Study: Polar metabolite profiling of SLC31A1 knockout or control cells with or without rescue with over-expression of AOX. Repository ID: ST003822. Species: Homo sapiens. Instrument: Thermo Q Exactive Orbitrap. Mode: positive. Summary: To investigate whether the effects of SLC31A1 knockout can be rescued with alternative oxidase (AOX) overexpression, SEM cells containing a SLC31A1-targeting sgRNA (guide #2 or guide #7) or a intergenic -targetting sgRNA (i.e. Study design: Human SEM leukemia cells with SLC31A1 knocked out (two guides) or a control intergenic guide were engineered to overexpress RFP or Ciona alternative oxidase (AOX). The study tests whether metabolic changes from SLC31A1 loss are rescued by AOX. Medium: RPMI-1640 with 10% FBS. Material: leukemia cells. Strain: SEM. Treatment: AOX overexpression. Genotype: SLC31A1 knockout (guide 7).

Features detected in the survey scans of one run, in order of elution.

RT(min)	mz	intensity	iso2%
18.03	539.847	3.0e5	-
18.03	572.849	2.8e5	-
18.03	128.941	2.5e5	-
18.03	638.793	2.4e5	-
18.03	889.740	2.0e5	-
18.03	929.756	1.9e5	-
18.03	213.110	1.9e5	-
18.03	616.810	1.9e5	-
18.03	885.289	1.5e5	-
18.03	660.776	1.5e5	-
18.03	969.272	1.4e5	-
18.03	72.757	1.3e5	-
18.03	84.531	8.6e4	-
18.05	561.827	3.3e5	-
18.05	976.661	3.3e5	-
18.05	870.695	3.0e5	-
18.05	939.746	3.0e5	-
18.05	583.809	2.7e5	-
18.05	462.877	2.6e5	-
18.05	381.903	2.4e5	-
18.05	981.734	1.9e5	-
18.05	815.741	1.8e5	-
18.05	731.751	1.7e5	-
18.05	765.734	1.3e5	-
18.05	168.887	1.2e5	-
18.08	594.802	3.4e5	-
18.08	991.756	3.0e5	-
18.08	234.821	2.9e5	-
18.08	519.838	2.6e5	-
18.08	960.252	2.2e5	-
18.08	700.792	2.2e5	-
18.08	274.787	2.0e5	-
18.08	209.942	1.9e5	-
18.08	801.308	1.9e5	-
18.08	938.275	1.9e5	-
18.08	286.928	1.7e5	-
18.08	248.931	1.7e5	-
18.08	759.314	1.4e5	-
18.08	79.646	1.0e5	-
18.10	823.291	2.2e5	-
